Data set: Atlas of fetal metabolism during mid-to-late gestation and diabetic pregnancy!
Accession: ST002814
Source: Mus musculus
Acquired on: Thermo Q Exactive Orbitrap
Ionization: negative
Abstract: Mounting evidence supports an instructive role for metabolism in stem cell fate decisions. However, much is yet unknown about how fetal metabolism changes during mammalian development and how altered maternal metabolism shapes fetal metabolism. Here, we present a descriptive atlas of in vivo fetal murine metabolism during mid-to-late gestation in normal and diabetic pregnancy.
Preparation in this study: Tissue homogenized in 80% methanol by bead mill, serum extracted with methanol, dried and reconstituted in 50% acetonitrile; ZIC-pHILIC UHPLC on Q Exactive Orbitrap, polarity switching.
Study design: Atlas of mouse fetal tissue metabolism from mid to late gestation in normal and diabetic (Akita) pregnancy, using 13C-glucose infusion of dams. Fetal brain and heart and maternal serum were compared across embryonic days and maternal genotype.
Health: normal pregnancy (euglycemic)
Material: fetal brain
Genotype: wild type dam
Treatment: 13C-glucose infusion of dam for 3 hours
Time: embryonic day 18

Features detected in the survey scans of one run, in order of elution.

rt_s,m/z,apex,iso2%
263,157.0113,1.0e5,-
263,172.9561,9.3e4,-
263,374.1546,7.4e4,-
263,94.0483,7.0e4,-
263,398.0855,5.9e4,-
263,89.0354,5.2e4,-
263,205.0892,3.1e4,-
263,174.0755,2.5e4,-
263,184.9507,2.4e4,-
263,240.1420,1.9e4,-
263,122.0229,1.9e4,-
263,114.9345,1.8e4,-
263,184.0710,1.8e4,-
263,305.1349,1.7e4,-
263,360.0692,1.6e4,-
263,307.1646,1.5e4,-
263,181.0159,1.5e4,-
263,185.0257,1.1e4,-
266,372.1027,1.7e5,12
266,169.0158,1.5e5,-
266,226.0816,8.9e4,-
266,130.0804,5.1e4,-
266,159.0756,3.1e4,-
266,363.0881,3.1e4,-
266,130.1249,3.0e4,-
266,342.0115,2.9e4,-
266,151.0382,2.4e4,-
266,374.1187,2.1e4,-
266,325.9655,2.1e4,-
266,164.0335,1.7e4,-
266,243.0858,1.6e4,-
266,236.0581,1.4e4,-
269,322.1124,1.9e5,-
269,220.0913,1.6e5,17
269,207.0757,1.1e5,-
269,182.9354,6.2e4,-
269,96.9757,4.6e4,-
269,173.9823,3.9e4,-
269,301.9988,2.7e4,-
269,196.0711,2.6e4,-
269,131.0825,2.6e4,-
269,324.1644,2.4e4,-
269,202.0154,2.2e4,-
269,361.1484,2.1e4,-
269,166.0642,1.9e4,-
269,182.9758,1.8e4,-
269,201.1115,1.7e4,-
269,127.0383,1.6e4,-
269,286.0541,1.4e4,-
269,211.1072,1.4e4,-
272,218.0846,1.4e5,-
272,219.0880,1.3e5,-
272,308.0717,1.0e5,-
272,106.9419,7.2e4,-
272,130.0895,4.4e4,-
272,231.0971,3.3e4,-
272,149.0433,3.1e4,-
272,236.9784,2.9e4,-
272,339.1209,2.9e4,-
272,142.9942,2.1e4,-
272,264.0724,2.1e4,-
272,130.0755,2.0e4,-
272,128.0174,1.9e4,-
272,220.0072,1.6e4,-
272,256.0924,1.4e4,-
276,146.9641,1.4e5,-
276,236.0032,1.3e5,-
276,131.0435,8.7e4,-
276,264.1075,7.2e4,-
276,176.0547,6.1e4,-
276,273.0748,6.0e4,-
276,270.1004,5.8e4,-
276,267.0820,5.8e4,-
276,235.9520,5.4e4,-
276,280.0769,3.6e4,-
276,386.1185,3.3e4,-
276,444.1961,3.2e4,-
276,213.0111,2.9e4,-
276,253.0299,2.2e4,-
276,130.0653,2.1e4,-
276,160.1234,2.0e4,-
276,300.1183,1.8e4,-
279,160.0961,1.2e5,-
279,158.1168,8.1e4,-
279,281.0974,7.3e4,-
279,411.1247,6.0e4,-
279,130.1026,4.7e4,-
279,150.0154,4.0e4,-
279,182.0476,3.9e4,-
279,142.0855,2.0e4,-
279,105.0450,1.0e4,-
282,148.0493,6.8e4,-
282,144.9736,6.0e4,-
282,130.0907,5.4e4,-
282,103.9185,4.1e4,-
282,348.0892,4.0e4,-
282,132.0469,3.0e4,-
282,250.0667,3.0e4,-
282,158.0180,2.5e4,-
282,447.2069,2.4e4,-
